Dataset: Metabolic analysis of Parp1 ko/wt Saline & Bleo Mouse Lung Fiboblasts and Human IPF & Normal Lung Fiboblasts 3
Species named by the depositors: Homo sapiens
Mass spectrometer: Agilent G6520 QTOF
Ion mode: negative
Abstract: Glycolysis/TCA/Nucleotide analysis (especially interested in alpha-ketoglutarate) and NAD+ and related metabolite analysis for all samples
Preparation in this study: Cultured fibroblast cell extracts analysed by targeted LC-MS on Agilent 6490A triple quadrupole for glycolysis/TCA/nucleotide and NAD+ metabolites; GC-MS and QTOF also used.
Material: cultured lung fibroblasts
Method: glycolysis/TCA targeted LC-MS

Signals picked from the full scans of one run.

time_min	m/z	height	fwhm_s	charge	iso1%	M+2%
14.57	544.050	1.3e3	15	-	-	-
14.57	959.984	1.2e3	9	-	-	-
14.57	958.511	1.0e3	13	-	-	-
14.57	269.245	8.8e2	6	-	-	-
14.57	171.100	7.1e2	8	-	-	-
14.58	205.007	1.2e3	22	-	-	-
14.58	608.019	8.9e2	14	-	-	-
14.60	550.059	2.6e3	13	1	23	-
14.60	814.483	1.8e3	18	1	43	-
14.60	208.020	1.3e3	23	-	-	-
14.60	719.092	1.0e3	11	1	31	-
14.60	741.073	8.7e2	14	-	-	-
14.60	506.093	8.3e2	10	-	-	-
14.60	219.979	7.6e2	12	-	-	-
14.62	375.017	3.1e3	15	-	-	-
14.62	250.030	2.8e3	22	1	14	-
14.63	816.500	8.7e2	18	-	-	-
14.63	836.466	7.2e2	17	-	-	-
14.65	227.984	3.0e3	19	-	-	-
14.65	529.078	9.0e2	13	-	-	-
14.65	566.033	7.2e2	13	-	-	-
14.67	417.002	2.3e3	20	-	-	-
14.67	418.998	7.6e2	11	-	-	-
14.67	649.469	7.3e2	26	-	-	-
14.68	643.434	1.6e3	26	-	-	-
14.68	121.030	9.5e2	33	-	-	-
14.70	617.417	1.4e3	20	1	39	-
14.70	283.946	8.2e2	7	-	-	-
14.72	241.961	8.2e2	21	-	-	-
14.73	648.466	3.1e3	28	-	-	-
14.73	283.943	1.3e3	18	-	-	-
14.73	703.411	8.1e2	37	-	-	-
14.73	285.940	7.5e2	19	-	-	-
14.75	112.987	1.6e3	54	-	-	-
14.75	984.002	1.4e3	46	-	-	-
14.75	1005.972	8.6e2	34	-	-	-
14.77	208.982	1.4e3	10	-	-	-
14.80	116.070	8.5e2	12	-	-	-
14.80	142.047	8.1e2	6	-	-	-
14.82	705.416	7.5e2	9	-	-	-
14.83	284.267	1.3e3	31	-	-	-
14.85	247.040	2.1e3	18	-	-	-
14.85	249.033	1.2e3	11	-	-	-
14.87	142.044	7.3e2	8	-	-	-
14.88	181.007	8.4e2	35	-	-	-
14.90	903.963	8.4e2	24	2	68	-
14.93	241.216	1.6e3	106	-	-	-
14.93	244.059	1.5e3	10	-	-	-
14.95	409.052	9.6e2	19	-	-	-
14.95	903.459	9.2e2	30	1	77	-
14.95	857.970	9.2e2	6	-	-	-
14.95	151.026	7.5e2	7	-	-	-
14.97	182.057	2.4e3	14	-	-	-
14.98	96.969	2.2e3	19	-	-	-
14.98	208.986	1.8e3	29	-	-	-
14.98	129.021	1.0e3	39	-	-	-
14.98	152.937	1.0e3	25	-	-	-
14.98	351.091	9.3e2	10	-	-	-
15.02	116.970	2.4e3	40	-	-	-
15.02	118.967	9.9e2	22	-	-	-
15.03	92.928	2.0e3	37	-	-	-
15.03	278.045	1.4e3	13	-	-	-
15.03	210.984	9.4e2	8	-	-	-
15.05	78.959	2.3e3	15	-	-	-
15.07	122.983	1.8e3	21	-	-	-
15.08	903.955	8.7e2	12	-	-	-
15.10	968.005	1.2e3	154	-	-	-
15.10	284.266	1.1e3	13	-	-	-
15.10	299.007	8.0e2	18	-	-	-
15.10	261.058	7.6e2	20	-	-	-
15.12	605.996	1.5e3	127	-	-	-
15.13	981.771	8.1e2	6	-	-	-
15.15	755.984	9.4e2	81	-	-	-
15.17	154.943	1.5e3	44	-	-	-
15.18	959.517	7.3e2	30	-	-	-
15.22	911.458	8.3e2	19	2	117	-
15.23	959.996	2.1e3	43	1	18	-
15.23	169.043	1.0e3	7	-	-	-
15.25	171.136	9.8e2	8	-	-	-
15.25	223.020	8.0e2	22	-	-	-
15.28	919.958	7.6e2	21	-	-	-
15.28	978.980	7.2e2	35	-	-	-
15.32	208.934	9.6e2	28	-	-	-
15.33	232.925	1.2e3	11	-	-	-
15.33	984.011	1.1e3	30	-	-	-
15.33	121.031	8.5e2	13	-	-	-
15.35	152.004	9.8e2	10	-	-	-
15.35	94.924	9.6e2	39	-	-	-
15.35	286.911	7.3e2	22	-	-	-
15.35	193.052	7.1e2	34	-	-	-
15.38	176.985	1.3e3	14	-	-	-
15.38	919.458	8.0e2	22	-	-	-
15.42	218.031	1.9e3	10	-	-	-
15.42	176.043	8.1e2	36	-	-	-
15.42	147.046	8.0e2	15	-	-	-
15.42	299.004	7.2e2	11	-	-	-
15.43	171.100	9.0e2	19	-	-	-
15.43	261.061	8.7e2	7	-	-	-
15.43	581.955	8.3e2	14	-	-	-
15.45	116.968	1.3e3	8	-	-	-
